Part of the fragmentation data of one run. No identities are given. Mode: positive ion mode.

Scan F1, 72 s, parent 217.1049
OTHER PEAKS [<20%]: 105.0397 / 112.0730 / 113.1290 / 124.0759 / 134.0622 / 136.0413 / 142.0466 / 170.0896 / 174.1875 / 190.9989 / 197.0587 / 203.1208 / 206.0685
MAIN PEAKS [>20%]: 121.0657 / 217.1041

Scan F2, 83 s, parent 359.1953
OTHER PEAKS [<20%]: 89.0598 / 115.0509 / 121.0857 / 143.0723 / 164.0746 / 177.1678 / 182.1185 / 183.0713 / 185.0440 / 223.1476 / 250.1442 / 260.9306 / 281.1123 / 335.2074 / 357.2199 / 357.2544
MAIN PEAKS [>20%]: 140.1080 / 359.1956

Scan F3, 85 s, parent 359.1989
OTHER PEAKS [<20%]: 99.0646 / 122.0969 / 147.0561 / 158.0586 / 173.0825 / 196.1684 / 211.1063 / 213.0723 / 214.0891 / 253.1311 / 293.9810 / 295.1797 / 309.0280 / 310.0232 / 317.0174 / 319.2050 / 357.1974
MAIN PEAKS [>20%]: 359.1964

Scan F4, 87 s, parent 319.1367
OTHER PEAKS [<20%]: 133.0667 / 147.9755 / 156.0964 / 172.0984 / 182.0620 / 190.1236 / 191.0599 / 200.0381 / 216.0594 / 240.1414 / 265.0949 / 273.0559 / 277.0779 / 300.0973 / 301.1174 / 302.1488 / 317.1225
MAIN PEAKS [>20%]: 319.1412

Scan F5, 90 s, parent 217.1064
OTHER PEAKS [<20%]: 99.9590 / 111.0501 / 135.1202 / 155.0720 / 165.0058 / 173.0830 / 174.9529 / 202.0864
MAIN PEAKS [>20%]: 217.1065

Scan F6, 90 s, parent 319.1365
OTHER PEAKS [<20%]: 95.0840 / 148.0176 / 153.1632 / 159.9827 / 171.1346 / 216.9848 / 224.0231 / 240.2287 / 244.8794 / 255.2318 / 256.0235 / 275.2599 / 294.9628 / 317.1011 / 317.1943
MAIN PEAKS [>20%]: 146.1030 / 317.1659 / 319.1353

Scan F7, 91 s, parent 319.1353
OTHER PEAKS [<20%]: 81.0693 / 97.0640 / 104.0089 / 178.0850 / 185.0099 / 197.9727 / 199.1077 / 200.0698 / 217.0501 / 219.1296 / 230.8871 / 235.9600 / 255.1196 / 262.0530 / 283.2331 / 295.9291 / 301.1200
MAIN PEAKS [>20%]: 319.1363

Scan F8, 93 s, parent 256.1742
OTHER PEAKS [<20%]: 85.1025 / 90.0627 / 109.0992 / 115.0780 / 131.9765 / 136.0819 / 177.1102 / 181.9976 / 192.0986 / 195.1263 / 198.9263 / 213.9250 / 233.0175 / 233.9183 / 254.1079
MAIN PEAKS [>20%]: 89.0575 / 133.0880 / 239.1488

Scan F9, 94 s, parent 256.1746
OTHER PEAKS [<20%]: 83.0819 / 97.1188 / 101.0210 / 112.1101 / 124.0537 / 128.1056 / 134.0887 / 150.8977 / 151.0946 / 165.0657 / 197.0237 / 209.0869 / 213.9228 / 237.2139 / 240.1500
MAIN PEAKS [>20%]: 89.0584 / 133.0856 / 239.1483

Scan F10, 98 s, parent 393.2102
OTHER PEAKS [<20%]: 93.0687 / 149.0194 / 151.0570 / 174.9849 / 182.0439 / 197.0108 / 251.0851 / 271.1050 / 277.0940 / 281.0721 / 308.3300 / 331.2204 / 342.0239 / 347.1934 / 375.1514 / 384.0703 / 391.0966
MAIN PEAKS [>20%]: 393.2103

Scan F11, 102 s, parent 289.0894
OTHER PEAKS [<20%]: 113.0602 / 118.9747 / 119.9676 / 138.0600 / 140.0286 / 143.1187 / 151.0299 / 168.9280 / 195.0520 / 204.0088 / 206.9631 / 237.0188 / 265.0286 / 265.0982 / 265.8894 / 265.9112 / 271.2334
MAIN PEAKS [>20%]: 289.0877

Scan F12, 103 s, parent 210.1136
OTHER PEAKS [<20%]: 96.0854 / 116.0025 / 123.0149 / 136.0067 / 137.0582 / 137.1068 / 150.9346 / 176.8946 / 177.0417 / 192.1006 / 199.0113 / 207.0582
MAIN PEAKS [>20%]: 96.0422 / 210.1126

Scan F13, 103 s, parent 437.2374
OTHER PEAKS [<20%]: 77.0985 / 159.9689 / 162.9762 / 174.9992 / 206.0251 / 206.9340 / 208.0745 / 211.1005 / 235.0126 / 265.2548 / 280.9575 / 304.6833 / 345.8029 / 383.1236 / 426.0926 / 435.1735 / 435.2650
MAIN PEAKS [>20%]: 437.2355

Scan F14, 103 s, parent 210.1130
OTHER PEAKS [<20%]: 109.1000 / 140.0784 / 140.9815 / 170.9632 / 181.1612 / 182.0449
MAIN PEAKS [>20%]: 96.0446 / 210.1132

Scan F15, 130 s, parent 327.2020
OTHER PEAKS [<20%]: 82.0718 / 87.0478 / 210.1144 / 212.1149 / 314.1224 / 319.1419
MAIN PEAKS [>20%]: 89.0583 / 133.0844 / 165.0720 / 177.1112 / 182.0841 / 209.0877 / 225.1262 / 237.1025 / 283.1756 / 285.2763 / 325.1667 / 327.2037

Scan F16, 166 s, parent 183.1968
OTHER PEAKS [<20%]: 85.0857 / 157.1828
MAIN PEAKS [>20%]: 156.1787 / 183.1962

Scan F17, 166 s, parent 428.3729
OTHER PEAKS [<20%]: 80.0754 / 87.0660 / 102.0940 / 111.1017 / 124.1138 / 131.1038 / 134.1249 / 144.1155 / 155.1400 / 166.1335 / 175.1402 / 188.1559 / 221.1978 / 283.2537 / 425.8358
MAIN PEAKS [>20%]: 89.0818 / 133.1199 / 177.1589

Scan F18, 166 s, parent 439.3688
OTHER PEAKS [<20%]: 87.0657 / 90.0890 / 102.0929 / 107.0985 / 124.1123 / 144.1146 / 146.1310 / 155.1391 / 164.1471 / 166.1322 / 188.1539 / 221.1957 / 265.2357 / 283.2479
MAIN PEAKS [>20%]: 89.0824 / 133.1201 / 177.1584 / 437.3505

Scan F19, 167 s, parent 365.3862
OTHER PEAKS [<20%]: 157.1830 / 184.2004 / 363.2708
MAIN PEAKS [>20%]: 156.1786 / 183.1966

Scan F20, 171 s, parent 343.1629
OTHER PEAKS [<20%]: 89.0582 / 120.0819 / 131.0857 / 133.0883 / 136.0814 / 148.0793 / 153.0725 / 157.1031 / 182.1210 / 189.1237 / 198.0908 / 225.1024 / 297.1456 / 315.1670 / 341.1085 / 341.1414 / 341.1872
MAIN PEAKS [>20%]: 343.1649

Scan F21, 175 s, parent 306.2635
OTHER PEAKS [<20%]: 89.0781 / 126.0965 / 131.0843 / 132.0844 / 142.0616 / 143.0927 / 147.0535 / 178.0741 / 199.0733 / 200.1999 / 208.0912 / 247.0907 / 258.1692 / 286.1339 / 289.1476 / 304.1363 / 304.2419
MAIN PEAKS [>20%]: 306.2647

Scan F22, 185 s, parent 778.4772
OTHER PEAKS [<20%]: 89.0585 / 133.0820 / 149.0976 / 177.1128 / 205.1203 / 216.1343 / 229.1320 / 259.1524 / 332.1326 / 347.2078 / 436.2751 / 479.2941 / 595.3557 / 761.4528 / 762.4589 / 775.3732
MAIN PEAKS [>20%]: 215.1279 / 778.4813

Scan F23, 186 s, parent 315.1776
OTHER PEAKS [<20%]: 107.0840 / 118.0667 / 124.1173 / 131.0841 / 158.0621 / 185.1010 / 187.1012 / 197.1196 / 212.2002 / 229.1328 / 257.1310 / 271.1433 / 289.1529 / 296.1451 / 299.1330 / 313.1519 / 313.2328
MAIN PEAKS [>20%]: 315.1788

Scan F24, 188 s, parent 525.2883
OTHER PEAKS [<20%]: 81.0689 / 89.0599 / 95.0835 / 101.0552 / 113.0604 / 133.0847 / 144.0770 / 166.0886 / 178.0876 / 202.0806 / 294.0748 / 305.0894 / 305.1465 / 391.2718 / 413.2678 / 437.1862 / 523.3361
MAIN PEAKS [>20%]: 525.2865

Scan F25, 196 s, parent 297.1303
OTHER PEAKS [<20%]: 85.0276 / 87.0434 / 95.0866 / 97.0940 / 147.0854 / 175.1124 / 207.0553 / 215.1234 / 236.1450 / 237.1505 / 244.1033 / 266.9938 / 279.1913 / 285.1394 / 295.2312
MAIN PEAKS [>20%]: 235.1323 / 295.1509 / 297.1342

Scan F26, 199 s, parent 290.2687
OTHER PEAKS [<20%]: 88.0764 / 102.0894 / 113.0906 / 115.9597 / 146.0697 / 153.1277 / 165.0705 / 166.0871 / 203.0678 / 212.1283 / 226.2145 / 228.2325 / 229.2401 / 248.0424 / 258.1030 / 272.1402 / 272.2619
MAIN PEAKS [>20%]: 290.2695

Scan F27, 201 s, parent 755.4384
OTHER PEAKS [<20%]: 133.0865 / 143.1067 / 144.1100 / 149.0257 / 163.1069 / 178.1336 / 193.0500 / 200.0685 / 304.1726 / 385.0912 / 387.8908 / 429.1155 / 438.2327 / 466.2410 / 671.4487 / 751.4686 / 752.4856
MAIN PEAKS [>20%]: 755.4401

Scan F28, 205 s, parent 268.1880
MAIN PEAKS [>20%]: 109.1006 / 110.0787 / 111.9664 / 117.0872 / 119.0849 / 133.0626 / 142.0720 / 159.1154 / 161.0665 / 165.0915 / 181.0484 / 182.0943 / 209.1656 / 210.1221 / 233.1505 / 241.1119 / 251.2386 / 257.1545

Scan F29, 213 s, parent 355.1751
OTHER PEAKS [<20%]: 81.0683 / 105.0679 / 112.1220 / 113.0979 / 121.1016 / 131.0925 / 132.0887 / 155.1103 / 177.1275 / 239.0965 / 255.2121 / 293.1403 / 295.1486 / 297.1745 / 303.2381 / 337.1901 / 353.1911
MAIN PEAKS [>20%]: 355.1760

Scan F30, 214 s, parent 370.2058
MAIN PEAKS [>20%]: 79.0554 / 91.0745 / 128.0604 / 129.0575 / 129.0798 / 132.0102 / 133.0925 / 163.1523 / 180.0797 / 192.0287 / 219.1725 / 225.1881 / 308.8485 / 310.1831 / 324.1950 / 325.1317 / 349.1918 / 370.2054

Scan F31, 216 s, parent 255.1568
OTHER PEAKS [<20%]: 87.0420 / 113.0943 / 114.9855 / 123.0463 / 133.0835 / 137.0939 / 141.9541 / 145.1019 / 166.1734 / 168.0900 / 179.0983 / 183.1111 / 184.1678 / 201.0401 / 208.0850 / 214.2052 / 229.1612
MAIN PEAKS [>20%]: 255.1558

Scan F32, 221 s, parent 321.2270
OTHER PEAKS [<20%]: 81.0690 / 89.0581 / 162.0517 / 172.1426 / 179.1241 / 183.1336 / 243.1641 / 261.1467 / 319.1742
MAIN PEAKS [>20%]: 123.1175 / 171.1381

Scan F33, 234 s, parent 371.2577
OTHER PEAKS [<20%]: 105.0698 / 107.0853 / 159.1148 / 185.1319 / 197.1347 / 243.1347 / 307.2442 / 335.2375 / 354.2507
MAIN PEAKS [>20%]: 119.0844 / 145.1007 / 147.1160 / 199.1485 / 213.1634 / 325.2513 / 326.2540 / 353.2465 / 371.2584

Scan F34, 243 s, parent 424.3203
OTHER PEAKS [<20%]: 93.0725 / 121.0987 / 129.0664 / 171.1331 / 177.1113 / 184.1124 / 185.1570 / 186.1597 / 187.1170 / 187.1487 / 200.1520 / 268.2015 / 282.2237 / 285.2417 / 308.2390 / 365.2305 / 422.3090
MAIN PEAKS [>20%]: 424.3206

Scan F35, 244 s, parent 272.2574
OTHER PEAKS [<20%]: 81.0698 / 86.0509 / 100.0711 / 119.0934 / 123.0766 / 147.1171 / 151.1475 / 178.1288 / 184.2108 / 193.1051 / 212.2021 / 217.1959 / 218.1632 / 253.2063 / 255.2501 / 256.2527
MAIN PEAKS [>20%]: 254.2479 / 272.2587

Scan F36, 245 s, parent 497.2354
OTHER PEAKS [<20%]: 81.0703 / 89.0583 / 91.0536 / 105.0682 / 119.0862 / 133.0986 / 135.1156 / 147.1152 / 171.1397 / 175.1473 / 193.1550 / 315.1937 / 435.2299 / 436.2351 / 437.2155 / 494.2494
MAIN PEAKS [>20%]: 495.2549 / 497.2365

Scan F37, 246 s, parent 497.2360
OTHER PEAKS [<20%]: 81.0685 / 107.0831 / 119.0853 / 131.0857 / 133.0871 / 135.1163 / 147.1196 / 171.1395 / 175.1492 / 315.2003 / 375.2180 / 377.1959 / 435.2329 / 436.2348 / 437.2144 / 448.1415
MAIN PEAKS [>20%]: 495.2564 / 497.2369

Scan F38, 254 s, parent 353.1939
OTHER PEAKS [<20%]: 94.0230 / 97.0995 / 109.0999 / 119.0833 / 123.1183 / 151.1482 / 186.0627 / 199.0469 / 270.0031 / 278.0314 / 283.1976 / 291.1849 / 293.1736 / 294.1749 / 295.2397
MAIN PEAKS [>20%]: 313.1831 / 331.1918 / 353.1947

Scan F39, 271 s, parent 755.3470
OTHER PEAKS [<20%]: 119.0832 / 131.0844 / 133.0848 / 143.0868 / 157.1019 / 253.1935 / 453.2622 / 455.2363 / 513.2813 / 515.2619 / 573.2997 / 575.2835 / 633.3142 / 694.3438 / 695.3310 / 753.4666
MAIN PEAKS [>20%]: 753.3655 / 755.3456

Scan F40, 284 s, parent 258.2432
OTHER PEAKS [<20%]: 86.0576 / 90.0540 / 93.0704 / 111.1141 / 137.8353 / 161.1303 / 212.2416 / 214.0143 / 231.2455 / 240.2324 / 240.2737 / 241.2371
MAIN PEAKS [>20%]: 230.2488 / 258.2427

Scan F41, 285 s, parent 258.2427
OTHER PEAKS [<20%]: 85.0984 / 212.2360 / 231.2519 / 240.2305 / 241.2457
MAIN PEAKS [>20%]: 230.2485 / 258.2429

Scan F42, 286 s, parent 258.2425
OTHER PEAKS [<20%]: 85.0646 / 85.0994 / 86.0601 / 184.1236 / 212.2377 / 231.2495 / 240.2333 / 241.2363
MAIN PEAKS [>20%]: 230.2477 / 258.2422

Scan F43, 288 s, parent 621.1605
OTHER PEAKS [<20%]: 89.0577 / 133.0847 / 150.0256 / 177.1122 / 221.0818 / 237.0742 / 297.2423 / 385.0917 / 429.1173 / 578.3654 / 578.8644 / 579.3659 / 618.3942 / 619.3129 / 619.3668
MAIN PEAKS [>20%]: 149.0236 / 193.0490 / 621.1595

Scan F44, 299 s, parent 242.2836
OTHER PEAKS [<20%]: 85.1004 / 123.1155 / 141.1282 / 145.1173 / 225.0909 / 227.0204 / 232.9027
MAIN PEAKS [>20%]: 242.2856

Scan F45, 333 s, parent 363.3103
OTHER PEAKS [<20%]: 85.1010 / 86.0997 / 107.0877 / 111.1168 / 113.1336 / 143.1116 / 151.0925 / 169.1951 / 171.1394 / 177.1112 / 183.8148 / 189.0369 / 257.2548 / 321.2352 / 363.3111
MAIN PEAKS [>20%]: 89.0583 / 133.0847 / 195.1242

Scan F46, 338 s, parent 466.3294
OTHER PEAKS [<20%]: 83.0864 / 84.0795 / 95.0849 / 142.0248 / 155.0098 / 165.0914 / 198.0517 / 227.1995 / 295.3180 / 313.3310 / 392.2924 / 423.2868 / 425.3009 / 449.3222
MAIN PEAKS [>20%]: 294.3161 / 312.3256 / 448.3219 / 466.3296

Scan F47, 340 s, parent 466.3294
OTHER PEAKS [<20%]: 84.0798 / 98.9828 / 142.0271 / 155.0099 / 165.0908 / 198.0517 / 227.2016 / 295.3178 / 313.3315 / 392.2937 / 393.2956 / 423.2864 / 425.3027 / 449.3232
MAIN PEAKS [>20%]: 294.3159 / 312.3266 / 448.3183 / 466.3297

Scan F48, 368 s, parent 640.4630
OTHER PEAKS [<20%]: 89.0573 / 133.0826 / 143.1066 / 172.1393 / 199.1694 / 200.1723 / 255.2325 / 256.2349 / 269.2480 / 637.3784 / 638.3831
MAIN PEAKS [>20%]: 171.1376 / 640.4645

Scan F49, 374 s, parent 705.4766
OTHER PEAKS [<20%]: 89.0581 / 97.1017 / 133.0883 / 184.0717 / 189.1635 / 227.2004 / 269.2460 / 270.2539 / 445.3300 / 467.3144 / 527.3408 / 587.3584 / 647.3823 / 648.3864 / 701.4703 / 702.4899 / 703.4932
MAIN PEAKS [>20%]: 705.4770

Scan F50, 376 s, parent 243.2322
OTHER PEAKS [<20%]: 83.0837 / 95.0870 / 159.1302 / 183.1503 / 184.2039 / 191.1830 / 205.1707 / 226.1786
MAIN PEAKS [>20%]: 81.0673 / 85.1009 / 101.0947 / 219.2035 / 243.2323

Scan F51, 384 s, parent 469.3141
OTHER PEAKS [<20%]: 109.1026 / 119.0888 / 120.9984 / 137.1308 / 147.1160 / 149.1337 / 161.1350 / 162.0535 / 178.0974 / 191.1817 / 205.1894 / 289.2919 / 357.2749 / 411.3056 / 466.3112 / 467.3109 / 467.4159
MAIN PEAKS [>20%]: 469.3133

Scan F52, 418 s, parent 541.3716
OTHER PEAKS [<20%]: 123.1161 / 171.1370 / 199.1696 / 227.2025 / 236.1274 / 283.2632 / 284.2706 / 397.2621 / 538.3408 / 538.4056 / 538.8416 / 539.3450 / 539.8429
MAIN PEAKS [>20%]: 541.3721

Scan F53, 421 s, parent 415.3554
OTHER PEAKS [<20%]: 83.0841 / 111.1176 / 123.0796 / 135.0815 / 152.0784 / 162.0676 / 163.1119 / 165.0909 / 177.0924 / 191.1063 / 205.1208 / 309.2740
MAIN PEAKS [>20%]: 151.0754

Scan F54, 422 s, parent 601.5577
OTHER PEAKS [<20%]: 87.0606 / 89.0776 / 95.1061 / 102.0887 / 109.1227 / 121.1252 / 131.1132 / 133.1176 / 177.1515 / 283.3249 / 311.3603 / 312.3627 / 527.4390 / 586.5713 / 598.5576 / 599.4597 / 599.5737
MAIN PEAKS [>20%]: 601.5587

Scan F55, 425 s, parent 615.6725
OTHER PEAKS [<20%]: 81.1031 / 83.1193 / 89.0958 / 109.1494 / 121.1517 / 133.1422 / 135.1762 / 175.2254 / 177.1870 / 359.3223 / 435.5312 / 569.6450 / 612.6713 / 612.7217 / 613.1495 / 613.6034 / 613.6934
MAIN PEAKS [>20%]: 615.6712

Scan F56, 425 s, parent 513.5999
OTHER PEAKS [<20%]: 81.1028 / 95.1250 / 107.1328 / 109.1476 / 135.1750 / 143.0895 / 149.1946
MAIN PEAKS [>20%]: 142.0867 / 513.5967

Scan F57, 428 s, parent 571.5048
OTHER PEAKS [<20%]: 81.0857 / 95.1044 / 109.1223 / 123.1435 / 131.1115 / 133.1161 / 149.1609 / 159.0459 / 247.2619 / 283.3200 / 284.3314 / 285.3246 / 311.3628 / 389.4246 / 568.5687 / 569.4285 / 569.5261
MAIN PEAKS [>20%]: 571.5034

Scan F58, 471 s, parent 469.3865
OTHER PEAKS [<20%]: 467.2666
MAIN PEAKS [>20%]: 467.3349 / 469.3874

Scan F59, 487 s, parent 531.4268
OTHER PEAKS [<20%]: 85.1002 / 95.0854 / 143.0166 / 172.1423 / 173.1461 / 200.1735 / 228.2042 / 256.2350 / 311.2993
MAIN PEAKS [>20%]: 171.1377 / 199.1697 / 227.2006 / 255.2314

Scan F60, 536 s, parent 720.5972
OTHER PEAKS [<20%]: 171.1379 / 199.1685 / 228.2041 / 256.2349 / 283.2633 / 284.2680 / 311.2955 / 312.2979
MAIN PEAKS [>20%]: 227.2007 / 255.2318 / 720.5993

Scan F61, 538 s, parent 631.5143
OTHER PEAKS [<20%]: 199.1690 / 228.2035 / 256.2352 / 283.2638
MAIN PEAKS [>20%]: 227.2003 / 255.2316

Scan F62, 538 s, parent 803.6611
OTHER PEAKS [<20%]: 255.2318 / 284.2671 / 311.2939 / 312.2977
MAIN PEAKS [>20%]: 283.2631

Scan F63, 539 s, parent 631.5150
OTHER PEAKS [<20%]: 199.1692 / 228.2041 / 256.2356 / 283.2628
MAIN PEAKS [>20%]: 227.2006 / 255.2320

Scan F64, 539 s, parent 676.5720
OTHER PEAKS [<20%]: 95.0837 / 199.1684 / 228.2031 / 229.2108 / 256.2346 / 264.2682 / 283.2632 / 312.2960
MAIN PEAKS [>20%]: 171.1372 / 227.2003 / 255.2315 / 311.2963 / 676.5733

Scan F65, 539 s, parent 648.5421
OTHER PEAKS [<20%]: 199.1685 / 228.2033 / 256.2346 / 283.2634 / 648.5432
MAIN PEAKS [>20%]: 227.2004 / 255.2322

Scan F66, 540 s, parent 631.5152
OTHER PEAKS [<20%]: 199.1682 / 228.2049 / 256.2361 / 283.2632 / 284.2660
MAIN PEAKS [>20%]: 227.2003 / 255.2319

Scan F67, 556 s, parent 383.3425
OTHER PEAKS [<20%]: 171.0890 / 172.1012 / 173.1078 / 174.1160 / 184.0980 / 185.1082 / 186.1150 / 188.1259 / 199.1204 / 200.1315 / 213.1383 / 368.3212 / 369.3245 / 381.3219
MAIN PEAKS [>20%]: 187.1229 / 383.3427

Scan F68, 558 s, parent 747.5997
OTHER PEAKS [<20%]: 228.2043 / 256.2351 / 257.2411
MAIN PEAKS [>20%]: 227.2008 / 255.2317 / 283.2632 / 284.2657

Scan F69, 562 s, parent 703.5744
OTHER PEAKS [<20%]: 228.2024 / 256.2359 / 284.2679
MAIN PEAKS [>20%]: 227.2005 / 255.2320 / 283.2631

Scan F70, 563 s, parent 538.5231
OTHER PEAKS [<20%]: 79.0541 / 81.0696 / 95.0870 / 252.2708 / 256.2621 / 265.2726 / 270.2778 / 282.2823 / 490.5010 / 502.4975 / 521.5123 / 522.5287 / 523.5442
MAIN PEAKS [>20%]: 264.2705 / 520.5126

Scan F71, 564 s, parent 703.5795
OTHER PEAKS [<20%]: 85.0936 / 190.1269 / 195.1379 / 199.1740 / 200.1746 / 228.2035 / 256.2411 / 256.7843 / 271.2263 / 285.2747 / 311.2983 / 385.3472 / 587.5117 / 691.6517
MAIN PEAKS [>20%]: 227.2027 / 255.2324 / 283.2659 / 284.2714

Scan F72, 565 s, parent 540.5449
OTHER PEAKS [<20%]: 81.0709 / 252.2700 / 253.2774 / 254.2886 / 256.2642 / 265.2744 / 266.2843 / 282.2896 / 288.2966 / 298.3160 / 302.3145 / 520.5176 / 521.5236
MAIN PEAKS [>20%]: 264.2718 / 270.2872 / 522.5311 / 523.5370 / 540.5409

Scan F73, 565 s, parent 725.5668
OTHER PEAKS [<20%]: 135.1212 / 151.0768 / 175.1356 / 227.2021 / 228.2000 / 255.2301 / 283.2573 / 309.2265 / 309.2847 / 310.2902 / 469.3186 / 497.3419 / 549.5746 / 721.5974 / 722.6761 / 723.5604 / 723.6061
MAIN PEAKS [>20%]: 725.5680

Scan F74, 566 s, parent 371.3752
OTHER PEAKS [<20%]: 97.1033 / 121.1040 / 125.1359 / 147.1193 / 177.1683 / 191.1848
MAIN PEAKS [>20%]: 81.0711 / 95.0857 / 109.1025 / 111.1176 / 123.1196 / 135.1171 / 149.1347 / 151.1514 / 163.1536 / 203.1861 / 207.2145 / 371.3743

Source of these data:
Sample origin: Homo sapiens
Acquired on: maXis
Study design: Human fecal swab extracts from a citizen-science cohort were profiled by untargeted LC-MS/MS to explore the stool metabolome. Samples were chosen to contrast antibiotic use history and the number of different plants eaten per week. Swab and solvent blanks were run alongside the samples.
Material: feces (swab extract)
Extract: 90% ethanol
Study: AMG 500 09202016
